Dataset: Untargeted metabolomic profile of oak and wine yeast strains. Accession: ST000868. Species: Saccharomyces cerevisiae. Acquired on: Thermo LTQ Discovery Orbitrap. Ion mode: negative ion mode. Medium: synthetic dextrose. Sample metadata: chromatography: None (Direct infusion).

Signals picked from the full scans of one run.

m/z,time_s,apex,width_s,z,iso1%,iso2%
297.153,7,5.0e4,8,-,-,-
326.188,7,4.0e4,7,-,-,-
313.045,7,3.7e4,5,-,-,-
96.961,7,1.1e7,2,-,-,-
293.180,7,8.0e5,7,1,15,-
238.892,7,1.3e5,8,-,-,-
98.965,7,7.5e4,6,-,-,-
156.927,7,6.2e4,6,-,-,-
275.018,7,4.4e4,4,-,-,-
323.029,7,4.2e4,4,-,-,-
148.992,7,3.7e4,7,-,-,-
565.049,7,3.4e4,4,-,-,-
129.093,7,2.5e4,3,-,-,-
216.910,8,2.3e6,5,-,-,-
79.958,8,1.7e6,5,-,-,-
279.164,8,6.7e5,7,1,17,5
98.956,8,5.4e5,5,-,-,-
338.989,8,3.7e5,8,-,-,-
336.860,8,2.2e5,4,-,-,-
352.834,8,2.2e5,5,-,-,-
404.045,8,2.1e5,6,-,-,-
178.964,8,1.7e5,10,-,-,-
218.906,8,1.6e5,6,-,-,-
323.190,8,1.2e5,7,-,-,-
97.960,8,9.8e4,5,-,-,-
297.244,8,8.7e4,9,-,-,-
269.213,8,7.3e4,9,-,-,-
356.991,8,5.6e4,5,-,-,-
218.914,8,5.1e4,3,-,-,-
458.939,8,4.6e4,6,-,-,-
213.186,8,4.5e4,7,-,-,-
205.036,8,3.4e4,6,-,-,-
210.089,8,3.4e4,4,-,-,-
195.928,8,3.3e4,2,-,-,-
96.961,8,1.3e7,4,-,-,-
255.233,8,4.3e6,7,1,15,1
283.265,8,3.6e6,8,1,16,-
194.928,8,3.2e6,4,-,-,-
227.202,8,1.3e6,6,1,14,-
281.249,8,6.8e5,7,1,14,-
194.937,8,5.3e5,6,-,-,-
265.148,8,4.7e5,7,1,12,-
259.023,8,3.2e5,9,-,-,-
253.218,8,3.2e5,5,1,21,-
196.924,8,2.7e5,3,-,-,-
171.140,8,2.5e5,7,1,15,-
325.185,8,2.0e5,8,-,-,-
241.218,8,2.0e5,7,1,15,-
199.171,8,1.9e5,7,-,-,-
271.228,8,1.9e5,7,1,21,-
311.169,8,1.7e5,7,-,-,-
269.249,8,1.6e5,7,1,24,-
71.014,8,1.5e5,9,-,-,-
272.089,8,1.2e5,9,-,-,-
339.200,8,1.1e5,8,-,-,-
143.047,8,1.1e5,10,-,-,-
314.877,8,9.5e4,4,-,-,-
330.851,8,7.2e4,3,-,-,-
116.072,8,6.8e4,6,-,-,-
158.926,8,6.3e4,5,-,-,-
134.048,8,6.1e4,9,-,-,-
276.112,8,5.7e4,7,-,-,-
472.783,8,5.5e4,2,-,-,-
114.057,8,5.3e4,6,-,-,-
80.966,8,4.7e4,8,-,-,-
282.954,8,4.2e4,4,-,-,-
326.981,8,4.0e4,3,-,-,-
425.259,8,4.0e4,7,-,-,-
567.120,8,3.9e4,3,-,-,-
95.014,8,3.8e4,11,-,-,-
299.260,9,2.1e5,8,1,26,-
130.088,9,1.1e5,7,-,-,-
265.996,9,9.4e4,8,-,-,-
132.997,9,7.4e4,10,-,-,-
241.012,9,6.3e4,9,-,-,-
374.816,9,5.9e4,7,-,-,-
540.054,9,5.9e4,6,-,-,-
234.879,9,5.6e4,5,-,-,-
118.981,9,5.3e4,10,-,-,-
117.037,9,5.2e4,8,-,-,-
217.909,9,4.3e4,4,-,-,-
81.954,9,4.3e4,6,-,-,-
164.072,9,3.9e4,7,-,-,-
121.030,9,2.7e4,3,-,-,-
313.218,9,2.4e4,4,-,-,-
101.025,9,2.5e5,11,-,-,-
91.040,9,1.1e5,8,-,-,-
174.938,9,8.9e4,8,-,-,-
59.014,9,8.8e4,11,-,-,-
571.290,9,5.2e4,10,-,-,-
243.030,9,4.5e4,7,-,-,-
307.079,9,4.0e4,8,-,-,-
275.125,9,3.8e4,6,-,-,-
232.884,10,1.2e6,5,-,-,-
111.009,10,6.9e5,8,-,-,-
379.069,10,4.6e5,7,1,10,-
78.959,10,3.7e5,8,-,-,-
393.085,10,2.2e5,7,-,-,-
254.866,10,1.4e5,10,-,-,-
85.030,10,1.3e5,8,-,-,-
378.073,10,1.1e5,7,-,-,-
266.959,10,8.1e4,4,-,-,-
363.111,10,8.0e4,4,-,-,-
229.012,10,7.6e4,8,-,-,-
368.808,10,7.2e4,4,-,-,-
191.020,10,7.2e4,6,-,-,-
129.020,10,5.6e4,9,-,-,-
173.010,10,5.5e4,6,-,-,-
115.004,10,3.3e4,4,-,-,-
272.056,10,2.8e5,7,-,-,-
87.009,10,8.0e4,11,-,-,-
184.986,10,6.4e4,8,-,-,-
224.948,10,5.9e4,8,-,-,-
270.840,10,5.0e4,8,-,-,-
319.926,10,5.0e4,5,-,-,-
254.959,10,4.8e4,5,-,-,-
176.937,10,3.4e4,6,-,-,-
376.945,11,8.9e4,7,-,-,-
171.007,11,4.6e4,10,-,-,-
281.970,11,4.4e4,9,-,-,-
321.100,11,4.0e4,3,-,-,-
306.077,11,4.5e5,10,-,-,-
125.025,11,1.3e5,10,-,-,-
115.041,11,7.6e4,12,-,-,-
314.980,11,7.5e4,9,-,-,-
335.080,11,5.5e4,4,-,-,-
390.790,11,4.9e4,7,-,-,-
131.083,12,5.3e5,12,-,-,-
102.056,12,4.1e5,10,-,-,-
128.036,12,3.1e5,10,-,-,-
108.997,12,1.2e5,8,-,-,-
88.041,12,1.0e5,9,-,-,-
303.952,12,8.8e4,6,-,-,-
434.930,12,7.4e4,9,-,-,-
194.947,12,3.6e4,5,-,-,-
243.039,12,2.8e4,2,-,-,-
146.046,12,2.2e6,4,1,3,-
145.062,12,1.6e6,11,1,4,-
277.024,12,6.2e5,4,-,-,-
132.031,12,5.9e5,3,-,-,-
174.089,12,4.3e5,12,1,8,-
89.025,12,2.7e5,13,-,-,-
277.034,12,2.5e5,6,-,-,-
113.025,12,2.3e5,14,-,-,-
168.991,12,1.8e5,10,-,-,-
127.052,12,1.4e5,12,-,-,-
326.110,12,1.3e5,3,-,-,-
154.063,12,1.2e5,5,-,-,-
118.943,12,1.2e5,13,-,-,-
354.152,12,1.0e5,4,-,-,-
183.018,12,9.7e4,7,-,-,-
188.057,12,9.4e4,2,-,-,-
383.115,12,9.2e4,10,-,-,-
119.035,12,9.1e4,14,-,-,-
118.051,12,8.0e4,11,-,-,-
280.986,12,7.0e4,6,-,-,-
215.033,12,6.2e4,2,-,-,-
302.968,12,6.1e4,8,-,-,-
336.962,12,6.0e4,8,-,-,-
265.021,12,5.5e4,8,-,-,-
174.078,12,5.5e4,5,-,-,-
156.991,12,5.3e4,5,-,-,-
206.937,12,4.9e4,11,-,-,-
173.094,12,4.9e4,5,-,-,-
216.929,12,4.9e4,10,-,-,-
196.071,12,4.7e4,10,-,-,-
280.995,12,4.5e4,6,-,-,-
495.044,12,4.5e4,3,-,-,-
369.121,12,4.2e4,2,-,-,-
450.902,12,3.8e4,7,-,-,-
217.012,12,3.7e4,6,-,-,-
399.866,12,3.2e4,4,-,-,-
367.106,13,1.2e6,4,1,13,-
344.033,13,6.2e4,8,-,-,-
205.053,13,4.4e4,17,-,-,-
139.008,13,4.0e4,2,-,-,-
96.970,13,4.1e5,2,-,-,-
366.109,13,2.8e5,4,-,-,-
307.085,13,1.0e5,2,-,-,-
247.064,13,8.6e4,3,-,-,-
187.042,13,5.4e4,4,-,-,-
195.914,13,4.9e4,5,-,-,-
153.017,13,4.8e4,7,-,-,-
292.822,13,4.2e4,7,-,-,-
341.907,13,2.8e4,3,-,-,-
221.013,13,2.6e4,5,-,-,-
66.085,13,2.5e4,5,-,-,-
325.126,14,3.6e5,4,-,-,-
184.002,14,1.9e5,7,-,-,-
161.046,14,1.1e5,11,-,-,-
141.017,14,1.0e5,8,-,-,-
310.012,14,4.8e4,10,-,-,-
212.045,14,4.8e4,6,-,-,-
228.920,14,4.3e4,8,-,-,-
77.970,14,3.3e4,2,-,-,-
169.986,14,2.5e4,4,-,-,-
179.057,14,5.2e5,7,-,-,-
359.120,14,2.3e5,5,-,-,-
134.917,14,1.1e5,8,-,-,-
104.036,14,5.7e4,5,-,-,-
